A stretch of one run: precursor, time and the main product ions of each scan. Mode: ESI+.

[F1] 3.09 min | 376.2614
209.134:10 292.160:6 293.139:100 302.163:60 314.254:5 358.241:89 359.275:6

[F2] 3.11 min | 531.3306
264.309:18 376.382:42 388.311:13 417.420:12 430.313:12 448.481:13 449.223:12 454.789:16 455.425:12 460.446:14 470.442:33 471.489:23 473.407:23 478.675:15 495.282:39 512.587:43 513.416:100 514.403:23

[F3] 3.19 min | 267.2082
66.050:5 101.134:5 123.157:8 139.164:12 149.167:6 163.084:7 177.108:6 193.152:4 194.087:5 197.035:7 207.154:8 209.138:7 211.053:5 221.207:9 225.220:14 231.234:14 239.225:11 249.246:100

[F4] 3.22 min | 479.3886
102.078:100 103.068:65 104.126:11 341.357:9 377.209:6 378.291:6 392.316:5 461.259:12

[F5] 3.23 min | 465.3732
235.119:7 377.129:47 378.273:100 383.114:6 392.361:10 405.291:7 407.256:7 447.177:23

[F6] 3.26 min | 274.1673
59.971:5 116.120:7 118.098:10 172.175:69 213.110:22 216.188:8 218.267:100 228.117:8 229.083:12 240.150:6 242.166:12 245.189:11 256.182:40 257.127:20

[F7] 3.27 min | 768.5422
273.710:10 362.190:10 406.353:19 481.075:16 585.476:24 627.708:17 652.449:11 671.389:10 685.692:9 686.444:16 697.417:32 708.373:28 709.389:100 710.510:10 724.394:12 725.772:13 750.360:78 751.470:77

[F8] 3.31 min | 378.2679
209.060:5 210.118:9 275.978:4 293.176:38 294.180:100 295.248:14 302.227:12 303.168:53 304.246:9 359.259:76 360.281:15

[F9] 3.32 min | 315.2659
187.113:7 254.213:100 315.266:17

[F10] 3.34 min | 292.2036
182.207:6 193.144:7 209.206:30 210.221:14 246.302:24 257.183:8 264.301:5 274.266:100 275.302:10

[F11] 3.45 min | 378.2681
209.171:6 210.094:8 276.315:4 292.203:6 293.199:41 294.206:100 295.236:12 302.273:14 303.199:50 304.226:5 358.652:6 359.317:83 360.288:18

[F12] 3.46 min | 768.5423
292.325:23 468.103:25 480.268:23 486.214:22 523.463:24 543.509:19 551.597:36 593.400:22 635.092:34 657.181:29 687.109:24 708.288:41 709.662:83 710.444:34 724.328:29 749.720:18 750.356:67 751.486:100

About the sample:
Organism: Homo sapiens
Acquired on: LTQ Orbitrap Velos
Material: cells
Strain: HEK293T
Treatment: viral protein NSP9 plasmid
Time: 48 h
Title: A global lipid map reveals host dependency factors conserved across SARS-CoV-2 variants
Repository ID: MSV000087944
